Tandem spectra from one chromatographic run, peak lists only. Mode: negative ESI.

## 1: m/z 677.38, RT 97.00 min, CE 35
#m/z, norm. int.
659.82, 23
617.60, 24
577.09, 169
503.24, 152
485.26, 70
429.16, 20
403.09, 94
347.01, 33
265.16, 47
255.28, 1000
247.06, 194

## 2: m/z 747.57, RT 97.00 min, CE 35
#m/z, norm. int.
687.57, 1000

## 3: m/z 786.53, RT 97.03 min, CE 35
#m/z, norm. int.
699.47, 1000
698.84, 50
456.36, 42
437.30, 47
419.35, 158
417.38, 43
415.30, 31
283.31, 63
281.31, 27
279.37, 22

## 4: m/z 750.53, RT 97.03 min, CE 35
#m/z, norm. int.
690.36, 1000

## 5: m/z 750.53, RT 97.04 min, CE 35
#m/z, norm. int.
713.52, 26
701.59, 76
691.50, 1000
690.68, 160

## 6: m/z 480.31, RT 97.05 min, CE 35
#m/z, norm. int.
255.22, 1000
242.06, 21
224.03, 22

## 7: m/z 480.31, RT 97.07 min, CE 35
#m/z, norm. int.
255.24, 1000

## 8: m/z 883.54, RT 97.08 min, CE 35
#m/z, norm. int.
865.28, 35
846.05, 65
822.53, 35
619.61, 46
601.13, 145
599.42, 549
597.46, 210
581.35, 574
579.41, 1000
577.17, 54
553.47, 64
439.29, 83
437.39, 99
419.33, 309
418.33, 49
417.26, 520
303.21, 232
301.13, 200
297.06, 162
283.36, 634
281.28, 749
257.20, 65

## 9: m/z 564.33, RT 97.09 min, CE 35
#m/z, norm. int.
504.32, 1000

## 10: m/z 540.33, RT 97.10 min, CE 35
#m/z, norm. int.
480.30, 1000

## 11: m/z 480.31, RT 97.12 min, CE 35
#m/z, norm. int.
255.28, 1000
242.15, 20
224.05, 22

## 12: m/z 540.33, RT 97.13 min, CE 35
#m/z, norm. int.
480.38, 1000

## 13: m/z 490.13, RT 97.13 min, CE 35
#m/z, norm. int.
454.18, 1000
452.27, 22

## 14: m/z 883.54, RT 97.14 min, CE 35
#m/z, norm. int.
845.41, 96
815.49, 91
792.37, 42
603.80, 37
601.30, 84
599.53, 533
597.33, 425
581.41, 1000
579.36, 981
489.38, 78
464.17, 30
437.14, 228
419.27, 661
417.33, 526
391.28, 58
315.38, 106
303.24, 217
301.33, 97
297.19, 203
283.24, 803
281.29, 889
257.21, 70

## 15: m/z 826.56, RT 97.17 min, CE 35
#m/z, norm. int.
766.47, 1000

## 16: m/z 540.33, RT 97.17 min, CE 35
#m/z, norm. int.
480.33, 1000
255.24, 24

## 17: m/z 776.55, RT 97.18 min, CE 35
#m/z, norm. int.
717.52, 1000
716.49, 128
687.85, 29

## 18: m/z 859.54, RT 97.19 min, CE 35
#m/z, norm. int.
841.65, 40
823.47, 47
802.82, 33
800.06, 44
798.60, 115
603.25, 56
597.37, 290
579.46, 829
578.80, 134
577.31, 416
553.19, 68
480.48, 35
419.58, 54
417.24, 652
415.09, 141
315.09, 51
305.44, 95
297.06, 245
283.14, 34
281.32, 1000
279.25, 302
241.12, 61

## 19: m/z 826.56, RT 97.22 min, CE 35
#m/z, norm. int.
766.46, 1000

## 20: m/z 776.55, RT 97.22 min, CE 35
#m/z, norm. int.
717.51, 1000
716.45, 286
687.62, 23

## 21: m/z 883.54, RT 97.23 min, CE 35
#m/z, norm. int.
833.27, 45
627.44, 36
617.56, 48
613.31, 55
601.44, 154
599.43, 399
597.39, 226
583.18, 40
581.38, 914
579.40, 1000
570.73, 79
457.27, 56
437.30, 172
419.30, 547
417.38, 497
391.26, 53
315.09, 86
303.19, 186
301.30, 111
297.04, 408
283.34, 489
281.32, 460

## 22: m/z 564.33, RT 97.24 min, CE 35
#m/z, norm. int.
504.35, 1000

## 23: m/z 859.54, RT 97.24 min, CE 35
#m/z, norm. int.
820.22, 32
799.82, 58
797.89, 149
796.52, 29
771.40, 37
701.59, 58
603.16, 67
597.38, 272
579.37, 1000
577.48, 287
575.46, 30
553.35, 121
419.54, 80
417.25, 493
415.19, 125
391.21, 98
297.04, 186
281.25, 719
279.23, 274
258.96, 33
255.09, 46
241.05, 67

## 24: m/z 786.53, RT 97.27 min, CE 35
#m/z, norm. int.
700.44, 394
699.44, 1000
456.27, 45
437.36, 43
420.33, 34
419.41, 132
418.77, 33
417.30, 42
415.28, 36
283.34, 67
279.30, 29

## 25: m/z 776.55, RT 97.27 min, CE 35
#m/z, norm. int.
716.44, 1000
689.65, 23
688.39, 26

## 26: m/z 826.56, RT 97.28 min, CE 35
#m/z, norm. int.
766.43, 1000
739.30, 43

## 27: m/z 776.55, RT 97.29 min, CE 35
#m/z, norm. int.
717.56, 1000
716.41, 103

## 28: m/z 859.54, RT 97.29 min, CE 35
#m/z, norm. int.
841.66, 56
799.61, 49
798.60, 42
780.78, 35
597.33, 269
595.56, 65
581.41, 53
579.38, 1000
577.43, 308
575.52, 36
553.06, 98
543.11, 32
417.34, 497
415.23, 142
315.09, 57
297.21, 170
284.36, 34
283.35, 31
281.41, 702
279.29, 295
255.21, 100
241.21, 79

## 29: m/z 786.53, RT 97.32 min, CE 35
#m/z, norm. int.
700.43, 424
699.45, 1000
456.25, 29
437.33, 40
420.38, 41
419.28, 185
417.36, 39
415.36, 46
283.43, 61
279.27, 28

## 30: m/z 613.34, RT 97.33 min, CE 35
#m/z, norm. int.
597.53, 378
596.43, 141
595.58, 973
594.73, 198
585.49, 301
577.57, 1000
567.37, 375
555.19, 374
554.37, 461
552.38, 155
551.31, 240
538.74, 276
533.62, 286
508.77, 130
503.27, 233
465.76, 463
396.61, 443
385.09, 188
353.08, 166
287.28, 455
255.21, 437
248.23, 332

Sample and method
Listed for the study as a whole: food metagenome, blank sample
Mass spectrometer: LTQ-FT (Thermo Fisher Scientific)
Run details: organism: food metagenome; food: Bread
Project: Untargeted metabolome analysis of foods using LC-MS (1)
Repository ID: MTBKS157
